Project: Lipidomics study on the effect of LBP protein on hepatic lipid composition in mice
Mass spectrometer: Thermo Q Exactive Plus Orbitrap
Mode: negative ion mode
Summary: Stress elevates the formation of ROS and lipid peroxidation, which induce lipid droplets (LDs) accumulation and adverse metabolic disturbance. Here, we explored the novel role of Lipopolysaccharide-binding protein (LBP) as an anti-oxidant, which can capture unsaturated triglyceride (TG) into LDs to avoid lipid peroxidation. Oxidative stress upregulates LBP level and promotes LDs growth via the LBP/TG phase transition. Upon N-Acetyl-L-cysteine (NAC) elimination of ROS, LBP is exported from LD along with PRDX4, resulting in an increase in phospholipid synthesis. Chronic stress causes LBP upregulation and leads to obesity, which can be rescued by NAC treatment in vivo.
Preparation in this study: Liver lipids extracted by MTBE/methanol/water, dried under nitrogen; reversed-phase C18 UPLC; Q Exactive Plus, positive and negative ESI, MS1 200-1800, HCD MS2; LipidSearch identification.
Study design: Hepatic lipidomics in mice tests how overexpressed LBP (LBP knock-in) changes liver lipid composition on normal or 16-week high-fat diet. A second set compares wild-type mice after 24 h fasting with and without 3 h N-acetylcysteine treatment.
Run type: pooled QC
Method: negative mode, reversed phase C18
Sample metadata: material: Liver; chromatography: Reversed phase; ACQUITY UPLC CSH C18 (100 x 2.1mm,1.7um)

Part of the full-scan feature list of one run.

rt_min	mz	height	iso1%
5.87	458.1450	3.4e5	-
5.87	299.9190	3.2e5	-
5.87	446.9056	2.9e5	-
5.87	249.9776	2.5e5	-
5.87	384.9352	2.5e5	-
5.87	901.5455	2.5e5	56
5.87	235.9258	2.5e5	-
5.87	310.9309	2.1e5	-
5.87	229.9369	2.1e5	-
5.87	418.1585	2.1e5	33
5.87	804.5193	2.0e5	58
5.87	664.4610	1.8e5	57
5.87	396.8908	1.7e5	-
5.87	279.0388	1.3e5	-
5.87	386.1933	1.2e5	-
5.87	440.8890	1.1e5	-
5.87	473.2825	1.1e5	-
5.87	304.9140	1.1e5	-
5.87	730.5037	1.1e5	-
5.87	822.5274	1.0e5	60
5.87	226.9657	9.5e4	-
5.87	372.9016	8.8e4	-
5.87	495.2213	8.6e4	-
5.87	329.2697	8.4e4	-
5.87	468.2032	8.1e4	-
5.87	236.0960	7.9e4	-
5.87	328.9036	7.7e4	-
5.87	294.9513	7.4e4	-
5.89	779.4847	3.5e5	39
5.89	796.5113	3.4e5	51
5.89	741.4709	2.5e5	43
5.89	242.9433	2.4e5	-
5.89	830.5188	1.3e5	-
5.92	911.5692	1.4e5	-
5.92	935.5057	1.1e5	-
5.94	692.4692	7.8e5	61
5.94	493.3722	4.3e5	37
5.94	309.2798	3.7e5	20
5.94	676.4747	3.4e5	60
5.94	772.5123	1.6e5	55
